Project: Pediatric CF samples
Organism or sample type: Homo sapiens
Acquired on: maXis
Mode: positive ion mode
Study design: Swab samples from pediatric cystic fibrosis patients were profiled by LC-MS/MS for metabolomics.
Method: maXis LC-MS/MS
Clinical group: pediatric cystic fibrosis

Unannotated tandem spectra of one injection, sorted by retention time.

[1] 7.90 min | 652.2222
149.0568	2
337.1025	100
338.1053	23
339.1101	3
355.2763	2
365.1338	10
366.1360	3
649.2018	3
649.4235	1
650.2076	2

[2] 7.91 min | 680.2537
151.0901	1
184.0706	9
185.0724	2
227.1215	1
337.1025	45
338.1049	12
339.1088	3
365.1327	100
365.2129	1
366.1377	21
367.1395	3
369.2933	3
500.4357	2
677.4763	19
678.4850	15

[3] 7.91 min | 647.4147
138.0875	1
149.0565	9
150.0579	1
163.0680	3
217.1115	1
311.2528	2
337.1029	100
338.1161	2
347.2621	1
355.2895	1
365.1400	1
455.3442	1
527.1771	6
585.4111	4
586.4074	2
644.4310	2
645.4305	4
647.4140	22

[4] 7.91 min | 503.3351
95.0771	2
133.0936	2
139.0716	2
163.1089	2
166.1238	2
207.0570	2
235.0763	2
365.2353	2
377.3229	2
378.2969	2
443.3274	2
471.1115	2
485.3095	3
485.3467	2
500.3437	3
501.3744	100
501.4486	2
503.3357	11

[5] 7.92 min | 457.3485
91.0496	3
121.0977	3
133.0988	4
135.1098	4
154.0837	2
156.0967	3
189.1616	4
197.1261	2
205.1565	3
207.1694	4
215.1415	5
229.1566	20
231.1689	3
233.1489	11
247.1628	4
437.3419	5
455.3418	7
457.3472	100

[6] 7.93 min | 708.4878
154.0800	8
172.0948	7
184.0695	29
190.1034	10
337.1008	16
355.2760	20
356.3508	4
365.1339	100
366.1385	22
369.3051	4
510.4157	19
528.4252	59
529.4309	19
530.4265	5
546.4332	6
547.4400	5
563.3160	5
705.4687	5

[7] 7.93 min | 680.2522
184.0700	9
185.0750	1
186.0733	1
190.0265	1
333.2992	2
337.1035	40
338.1068	12
339.1070	2
355.2783	2
356.2813	1
365.1328	100
366.1378	23
367.1450	3
369.2961	2
676.4365	1
677.4017	2
677.4797	26
678.4827	14

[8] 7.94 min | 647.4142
105.0282	3
127.1058	1
149.0564	23
151.0828	1
163.0691	2
184.0674	1
199.0958	2
279.2316	2
291.0620	1
337.1028	100
338.1106	5
355.2686	1
365.1341	3
414.3751	1
527.1736	3
585.4016	1
645.4305	2
647.4080	7

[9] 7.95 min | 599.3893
121.0589	6
150.0853	5
192.0904	5
227.1219	9
246.1099	5
311.2530	100
312.2195	5
312.2593	15
315.0914	5
337.1019	6
355.2870	9
365.1340	7
365.3250	6
388.2427	10
397.3051	6
597.3884	7
597.4234	9
599.3874	36

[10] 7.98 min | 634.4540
104.0776	5
133.0607	5
151.1142	5
204.1069	4
263.0568	5
263.1123	4
318.1286	4
337.1010	26
338.1025	9
349.0097	4
365.1284	6
394.2560	5
472.3704	8
601.4053	4
631.2371	4
631.4144	88
632.4218	22
634.4524	100

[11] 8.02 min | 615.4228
124.0728	3
131.0692	3
147.1139	3
163.0725	3
191.0677	3
311.0838	3
311.2502	3
325.1965	7
325.2737	4
337.1005	21
338.1096	3
339.1060	3
365.1325	4
395.3675	5
396.3679	4
397.3689	3
442.2916	3
615.4197	100

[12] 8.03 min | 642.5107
115.0714	8
119.0813	9
149.0554	25
189.0356	7
219.0093	8
223.1509	8
249.1067	8
321.1963	8
325.1934	34
325.2691	9
325.3195	9
326.1997	26
337.1003	100
338.1107	20
365.1340	11
366.1423	10
395.3597	12
415.2510	11

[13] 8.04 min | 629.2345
89.0554	4
133.0830	7
149.0569	7
163.0705	8
177.1186	4
261.1093	37
262.1118	11
281.2224	4
327.2093	4
337.0999	26
338.1028	21
409.1217	35
410.1305	7
411.3637	7
413.3746	6
429.3660	4
507.1898	16
629.2327	100

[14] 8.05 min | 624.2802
105.0286	11
133.0814	6
163.0710	38
195.0364	4
195.1440	4
293.1998	4
303.2466	4
309.1358	4
311.2554	26
312.2583	7
337.1033	100
338.1067	24
339.1086	6
365.1321	4
411.3577	9
429.3756	7
443.3479	5
621.4339	5

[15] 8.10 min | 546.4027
127.0665	6
133.0965	10
160.1255	7
165.0856	6
173.1301	6
187.1469	7
205.1393	7
233.0790	12
239.0114	6
267.1129	13
277.1382	6
313.1944	6
321.1441	6
337.1011	100
338.1105	8
464.2599	6
468.3108	7
546.4039	90

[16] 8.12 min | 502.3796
125.1266	4
181.1011	4
192.0831	5
227.1836	4
233.0726	4
273.1790	11
274.1813	5
291.2007	4
325.2821	4
382.1854	3
439.3209	8
483.3382	4
485.3243	16
486.3266	6
499.3568	5
500.3347	6
500.3792	16
502.3792	100

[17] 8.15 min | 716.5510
89.0550	17
117.0862	13
133.0829	41
134.0855	6
177.1066	27
184.0712	100
197.2225	11
221.1330	5
285.2718	6
327.1932	5
329.3021	7
330.3045	5
337.1004	27
374.2969	7
699.5245	6
700.5223	6
713.4639	10
716.5514	24

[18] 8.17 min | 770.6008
95.0771	3
105.0661	3
133.0801	3
184.0703	100
185.0743	12
248.1949	4
337.1037	14
365.1317	5
366.1466	3
369.3050	3
391.3285	3
441.2495	3
443.3514	6
451.2624	8
452.2839	3
453.2762	7
493.3268	4
710.5057	4

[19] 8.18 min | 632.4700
121.0641	24
133.0821	98
162.1436	22
201.0346	72
209.1122	39
221.1299	39
288.2472	24
289.2533	79
321.2328	23
333.2745	40
337.1002	100
338.1381	38
339.1332	26
613.4089	56
614.4136	52
615.4122	39
629.4092	22
630.4253	42

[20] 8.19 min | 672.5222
89.0563	9
90.0582	5
105.0292	7
133.0816	37
149.0582	7
163.0715	15
177.1099	13
184.0702	100
197.2265	7
285.2763	8
309.1857	5
315.1195	5
365.1357	8
369.3123	5
459.2731	6
655.4940	6
656.4922	5
672.5188	7

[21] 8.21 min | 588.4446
121.0591	3
131.0822	3
133.0860	2
135.1132	2
149.0922	3
157.0986	5
209.1167	2
289.2516	6
337.0987	7
391.3299	2
393.3480	12
394.3515	5
395.3633	2
409.3429	5
411.3600	100
412.3620	13
429.3629	6
572.4202	2

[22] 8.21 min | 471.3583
95.0808	9
109.0975	15
119.0826	9
131.0832	10
149.0937	11
191.1533	9
230.1020	8
245.2254	9
267.2502	8
299.1582	8
355.2451	9
383.3276	15
425.3309	11
427.3521	9
453.3275	16
455.3250	11
457.3211	12
471.3585	100

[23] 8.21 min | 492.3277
97.0594	5
159.1130	5
173.1281	100
174.1364	7
175.1418	5
185.1289	12
219.2030	5
225.0661	5
255.2028	5
267.1281	5
275.1510	5
307.1101	10
322.3440	11
327.2318	9
363.1695	16
364.1714	5
489.3719	5
490.3160	6

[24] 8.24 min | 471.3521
109.1071	10
213.1246	9
229.1561	14
295.2613	10
341.2776	10
351.2036	9
367.2965	25
382.3227	11
383.3275	77
384.3312	19
385.0915	11
385.3401	11
425.3393	22
426.3413	14
435.3181	11
436.3296	10
453.3303	100
454.3398	52

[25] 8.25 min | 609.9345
133.0848	31
175.1368	42
177.1098	31
189.1125	18
203.0551	22
229.1514	16
233.2277	17
235.1271	23
265.1344	17
283.1756	17
283.2462	17
337.1008	33
338.1104	37
365.1312	28
411.3649	100
412.3581	49
427.3532	19
607.3848	16

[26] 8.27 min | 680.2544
184.0740	4
337.1020	47
337.2461	1
338.1073	10
339.0991	1
365.1336	100
366.1360	17
367.1385	2
369.2983	1
677.2470	1
678.4747	1

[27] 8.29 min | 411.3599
81.0664	37
105.0633	35
123.1118	29
135.1196	28
139.0700	27
145.0987	79
157.0965	100
159.1130	29
171.1130	27
173.1306	40
177.1075	27
227.1201	28
231.1166	44
239.1803	32
243.1746	41
267.2096	28
308.2005	31
411.3549	77

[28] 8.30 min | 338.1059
108.0840	2
110.1339	2
136.1086	5
137.1009	1
142.0452	1
150.0869	9
152.1026	7
182.1153	2
183.1116	1
194.0786	8
195.0858	17
196.0830	2
209.0996	2
224.1245	100
225.0987	2
225.1289	12
226.1303	5
336.2498	14

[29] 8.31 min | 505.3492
119.0755	2
127.0380	4
147.0871	3
171.0629	2
187.1049	2
227.1339	2
251.0980	2
267.1859	2
277.1608	2
337.0840	2
337.1542	2
338.1678	2
386.2000	2
417.2589	2
447.3010	2
503.3274	4
503.3832	4
505.3484	100

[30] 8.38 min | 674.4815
124.9958	8
138.0876	16
149.0567	15
156.0977	14
163.0730	21
164.0729	7
184.0697	100
185.0765	12
337.1021	27
356.3512	6
365.1350	34
494.4207	7
495.4197	11
512.4294	56
513.4323	10
514.4370	5
615.4137	13
674.4742	6

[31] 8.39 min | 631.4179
117.0857	11
119.0814	7
133.0809	8
142.0837	7
175.1337	7
203.0527	7
219.0974	8
244.9582	8
333.1650	8
337.0986	10
352.1862	8
366.1418	9
395.3615	14
613.3946	11
628.4653	8
629.3978	18
629.4482	10
631.4157	100

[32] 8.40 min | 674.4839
138.0868	7
149.0551	10
163.0721	13
174.1103	6
184.0698	100
185.0777	7
267.1183	10
323.1849	7
337.1006	30
365.1324	18
494.4223	6
495.4196	8
496.4086	6
512.4334	23
513.4315	10
514.4061	24
615.4203	13
616.4263	8

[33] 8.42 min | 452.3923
85.0960	11
89.0572	30
111.0504	12
123.0773	12
133.0801	26
161.1304	16
173.1319	21
177.1127	13
177.1579	13
187.1514	12
233.1552	21
259.2418	15
331.2548	11
341.2721	12
419.3256	27
437.3423	100
449.3122	12
450.3040	23

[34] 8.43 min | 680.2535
184.0681	2
185.0759	1
337.1022	48
338.1057	10
339.1102	3
365.1336	100
366.1364	20
367.1412	3
497.3998	1
514.4081	2
515.4181	3
615.4251	2
677.2289	1

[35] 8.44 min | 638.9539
108.0796	17
175.1288	31
183.1324	11
201.1105	12
229.1398	11
233.1701	21
291.2098	17
325.1944	92
326.1996	17
337.1037	100
338.1039	39
365.1328	23
411.3712	12
447.2881	18
465.3368	11
477.3347	11
636.4057	14
636.4844	13

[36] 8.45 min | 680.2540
184.0712	2
337.1023	50
338.1067	8
339.1054	1
365.1335	100
366.1368	20
367.1378	5
677.2315	1
678.2339	2

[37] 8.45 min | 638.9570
117.0856	23
175.1285	15
186.1242	13
227.1640	10
233.1682	27
291.2085	9
325.1953	62
325.2503	9
337.1027	100
338.1049	13
385.2551	9
396.3813	9
412.3675	10
413.3745	9
421.2326	11
565.3127	8
619.4638	10
636.4442	10

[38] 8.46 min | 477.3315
131.0899	6
141.0152	6
147.1150	6
149.1303	11
150.0570	10
201.1575	6
203.1382	6
207.2096	6
243.1715	7
282.1568	5
290.2306	5
315.2202	6
337.1100	6
339.3016	8
344.2183	5
442.3558	6
462.3810	6
477.3306	100

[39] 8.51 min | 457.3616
93.0656	76
114.1317	33
119.0798	53
147.1130	45
151.1062	33
159.1145	51
175.1444	79
177.1601	39
189.1616	41
191.1428	43
195.1233	44
199.0170	69
205.1514	44
218.0452	39
257.1919	41
421.3480	90
422.3518	40
455.3518	100

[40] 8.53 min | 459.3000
95.0831	24
105.0664	11
127.0343	14
133.0949	9
148.1173	13
153.0147	33
163.0755	9
163.1492	9
171.0254	12
199.0184	32
199.1132	8
200.0255	14
203.1418	11
421.3386	9
439.3229	8
441.3303	8
457.3511	38
459.3022	100

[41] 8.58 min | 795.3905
184.0693	100
184.9561	3
185.0745	8
214.8861	2
337.1022	35
338.1070	8
365.1457	3
409.3159	3
477.3478	2
479.2586	8
481.2757	28
482.2764	15
483.2802	4
607.5488	2
655.5677	3
697.5215	3
735.5236	4
793.4415	2

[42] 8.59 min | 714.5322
92.0597	6
133.0869	7
134.1122	8
144.0995	7
184.0707	21
189.1193	7
229.1360	8
283.2612	100
284.2646	16
337.1016	32
352.3204	7
365.1364	7
366.1377	6
369.2959	8
399.2539	11
423.2109	7
573.4941	10
712.4206	12

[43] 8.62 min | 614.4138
109.1018	32
137.1286	32
155.0657	41
155.1009	50
165.1177	39
180.9879	78
199.0015	58
203.0483	94
259.0307	51
269.1383	89
275.0294	32
315.0959	100
337.1036	56
353.0643	42
365.1328	40
437.3383	32
611.3903	32
611.4659	31

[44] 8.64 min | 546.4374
137.0380	9
137.0573	21
137.0920	9
138.0587	17
141.0556	9
143.0837	10
153.1025	10
154.0813	28
155.0659	15
172.0925	16
183.1336	9
190.1062	22
233.0754	30
337.1016	100
338.1045	24
492.4009	9
510.4286	12
528.4296	22

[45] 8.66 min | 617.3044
97.0249	11
123.1149	15
155.0719	10
179.0627	20
259.0343	22
269.1319	41
275.0345	17
298.2751	11
315.0925	48
333.1091	15
365.1344	12
389.1691	31
487.1702	14
515.2429	19
561.2355	17
614.4282	16
615.4198	38
617.3030	100

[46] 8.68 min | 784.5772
104.1070	3
146.9775	4
155.1038	3
177.1082	4
184.0710	100
185.0750	3
309.2760	32
310.2797	12
337.1009	5
365.1346	5
441.2457	3
443.3463	3
445.2330	3
549.8835	2
723.5067	4
782.5546	4
782.6074	4
784.5758	4

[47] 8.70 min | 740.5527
86.1043	2
95.0956	3
133.0832	6
147.1113	3
164.9230	3
184.0689	34
185.0857	3
296.1781	3
309.2766	100
310.2768	24
315.1338	3
327.1736	2
337.1030	8
365.1354	2
441.3438	3
537.5163	5
681.4780	3
737.4637	3

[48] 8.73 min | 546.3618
177.0512	21
179.0670	13
195.0616	14
207.0610	14
223.0583	64
233.0384	11
241.0663	18
251.0539	100
252.0536	13
269.0619	29
279.1225	18
297.1337	10
307.1179	16
325.1273	13
337.1004	65
338.1106	9
543.3838	18
544.3881	15

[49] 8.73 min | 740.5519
109.0857	5
133.0815	5
174.0622	5
184.0443	5
184.0703	93
291.2627	6
293.2047	5
309.2755	100
310.2798	34
337.1006	11
338.1075	6
353.3006	5
395.2414	7
425.3033	4
557.4666	6
681.5096	5
736.5656	6
737.4373	4

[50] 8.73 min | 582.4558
147.1173	8
170.1019	7
173.0747	7
179.1006	7
187.1289	10
241.1162	7
267.1291	8
280.1450	7
283.2600	100
284.2759	11
289.1910	13
313.1684	12
335.1980	11
337.1112	20
346.2590	8
437.3517	10
447.3482	9
521.3883	8

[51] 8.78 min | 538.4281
148.0457	7
207.1340	7
229.1593	7
233.2130	7
245.1432	7
265.1561	8
269.0637	7
283.2589	100
284.2633	17
337.0987	10
365.1207	7
381.1957	7
441.3469	8
476.3246	16
503.3387	8
535.3436	15
536.3090	9
536.3424	25

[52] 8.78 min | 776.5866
164.9200	5
184.0709	100
261.0995	9
284.2670	5
296.2593	8
300.2906	6
337.1028	28
365.1337	18
463.3315	5
561.5013	7
576.4806	5
578.5160	7
579.5154	5
596.5258	12
597.5369	11
738.6860	5
773.6130	5
774.5738	6

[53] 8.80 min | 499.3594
105.0285	6
135.1113	5
153.0840	2
180.9227	3
187.1418	4
189.1639	3
209.1358	3
212.1434	3
266.1100	3
284.2551	3
285.2598	3
306.1705	3
331.1696	3
397.2627	2
480.3022	3
497.3336	3
497.3914	5
499.3591	100

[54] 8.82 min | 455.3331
95.0818	12
96.0886	5
109.0605	6
109.0980	8
119.0798	9
121.0620	7
123.1046	6
147.1123	5
151.0108	6
157.0945	5
181.0452	5
209.1329	5
255.2036	5
259.2453	5
407.3273	10
435.3278	11
453.3292	7
455.3329	100

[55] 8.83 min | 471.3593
91.0474	7
109.0624	10
109.0971	17
151.1078	9
164.9175	8
165.0829	7
165.1166	9
189.1559	7
221.2187	7
238.1369	10
241.2091	8
261.1765	7
329.2438	8
407.3467	7
437.3330	9
453.3558	7
469.3363	9
471.3571	100

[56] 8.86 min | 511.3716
101.0570	8
102.0511	9
135.0796	7
161.1300	10
174.1216	9
175.1113	16
193.1164	10
202.1200	62
203.1058	11
220.1407	13
230.1166	12
248.1243	17
249.1235	9
266.1355	48
296.2635	8
471.3356	9
508.3392	8
509.3426	100

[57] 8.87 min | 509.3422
110.1031	2
145.0926	2
202.1189	4
237.1109	2
248.1249	5
253.1013	2
295.2306	2
349.2394	2
463.3100	2
464.3542	3
465.3313	3
467.3385	3
477.3362	2
492.3151	2
493.3289	4
506.3599	3
507.3466	11
509.3418	100

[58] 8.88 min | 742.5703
146.9781	9
184.0694	100
185.0733	3
301.2074	2
337.0988	1
537.5215	9
538.5266	2
559.4999	3
560.5042	2
681.4739	3
682.4811	2
683.4963	21
684.4979	12
685.5020	3
739.5114	1
740.4846	1
740.5477	2
742.5694	19

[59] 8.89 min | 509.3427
183.1352	5
195.0951	5
248.1268	4
252.2688	4
266.1339	4
283.1673	3
448.3254	4
463.3123	3
465.3361	7
467.3510	5
469.3582	3
475.3184	4
477.3344	5
483.4704	3
491.3038	9
507.3118	27
507.3581	10
509.3424	100

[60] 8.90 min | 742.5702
86.0901	2
124.9960	1
146.9763	9
184.0699	100
185.0745	4
301.2084	1
337.1010	1
537.5202	8
538.5295	3
559.5050	2
681.4803	2
683.4962	20
684.4998	8
685.5016	2
739.4625	2
740.4759	2
740.5540	2
742.5675	11

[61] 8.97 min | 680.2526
128.0717	1
149.0905	1
177.1089	1
184.0698	9
199.1305	3
243.0979	2
327.1912	1
337.1024	53
338.1059	11
365.1332	100
365.2740	1
365.3603	1
366.1369	24
367.1378	3
506.3489	1
677.4290	3

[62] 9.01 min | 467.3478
95.0844	7
107.0834	9
109.1018	7
145.0934	7
155.0806	7
185.1331	8
212.1567	7
213.1560	17
261.1516	11
306.2158	7
314.2224	8
407.3454	8
431.3525	7
433.3649	11
447.3264	10
451.3037	7
465.3335	21
467.3468	100

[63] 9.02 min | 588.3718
109.0330	6
128.1102	6
133.0884	5
162.9905	9
165.0151	17
190.9951	26
191.9929	10
201.1449	5
209.0042	64
210.0116	11
227.0083	6
237.0014	100
238.0026	18
255.0119	89
256.0117	13
261.1440	9
311.0778	17
586.3307	6

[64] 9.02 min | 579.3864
121.1015	10
133.0810	13
135.0750	7
135.1118	7
178.1263	10
229.1406	7
288.2025	8
306.2381	8
350.1867	8
400.3693	9
418.3434	10
437.2324	8
437.3503	8
533.3794	8
545.3389	7
577.3031	8
577.3895	10
579.3886	100

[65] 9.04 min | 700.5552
88.0709	7
163.0697	16
184.0695	100
185.0740	11
233.1740	22
321.0618	6
337.0996	41
339.2845	16
349.0593	6
367.0615	13
369.0775	6
409.2621	8
416.3293	6
505.3380	10
522.4341	9
563.3748	11
621.4080	7
697.4390	7

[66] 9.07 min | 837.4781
89.0524	16
133.0822	11
177.1133	12
184.0689	49
271.1527	11
327.2086	14
337.1013	31
365.1292	25
366.1421	11
495.3578	11
509.3991	15
522.3519	12
523.3542	100
524.3618	45
525.3384	13
525.3674	11
834.5843	20
835.5801	11

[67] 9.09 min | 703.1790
117.0872	16
163.0711	15
184.0701	100
185.0784	15
195.1197	10
233.1695	21
337.1020	32
339.2876	15
351.0741	16
365.1362	82
377.3199	14
378.3305	14
423.1265	11
541.4512	11
700.4814	11
701.4252	11
701.4674	13
701.5079	14

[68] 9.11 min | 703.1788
157.1163	8
175.1289	12
184.0689	100
233.1731	26
337.1039	18
365.1357	77
367.0659	17
369.0797	12
377.3232	12
447.2885	9
497.3295	12
540.4633	24
541.4647	10
542.4403	12
699.4749	9
701.4255	10
701.4843	12
701.5403	9

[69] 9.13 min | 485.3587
99.0596	6
101.0547	5
147.1108	5
163.0735	5
164.9155	5
173.1363	7
175.1015	6
179.0604	4
245.1523	5
325.2122	5
338.1103	4
339.1068	5
344.2233	5
365.1277	5
441.3285	5
451.3370	5
483.3531	6
485.3555	100

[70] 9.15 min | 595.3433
167.9574	4
199.1314	5
200.1335	6
237.1876	6
243.1574	7
257.0320	7
289.2066	5
310.1615	5
325.0299	5
337.1034	6
365.3477	5
442.3680	4
539.2867	17
540.2863	9
574.4289	5
593.3218	24
593.4058	9
595.3417	100

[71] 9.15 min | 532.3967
121.0959	9
133.1008	11
137.1265	9
138.1331	13
149.1334	11
169.0849	9
187.1414	12
191.1729	9
191.1928	9
205.2215	9
217.1557	10
217.1898	16
233.1179	8
247.2049	9
395.3328	10
529.3582	10
529.4086	100
530.4088	32

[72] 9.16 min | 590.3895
157.0948	8
165.0127	8
183.0183	12
184.0264	6
199.1286	8
209.0026	22
211.0208	11
236.9970	28
239.0187	8
255.0134	13
257.0264	100
258.0320	9
277.1797	6
291.1563	6
337.1024	15
463.1973	8
537.2585	6
587.4221	9

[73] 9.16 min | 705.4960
138.0867	10
140.0651	13
156.0987	11
158.0776	13
163.0729	7
176.0892	12
184.0704	36
337.1038	11
365.1343	100
366.1389	21
522.4523	15
524.4352	9
540.4598	41
541.4617	22
542.4400	69
543.4515	26
544.4471	6
563.3679	10

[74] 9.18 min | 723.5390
117.0873	9
157.1220	6
175.1297	17
184.0697	100
185.0735	12
186.1205	9
233.1689	22
262.2021	7
291.2193	11
361.2734	13
365.1320	17
407.2897	8
542.4431	41
543.4500	13
677.4438	8
720.5833	29
721.3811	8
721.5909	22
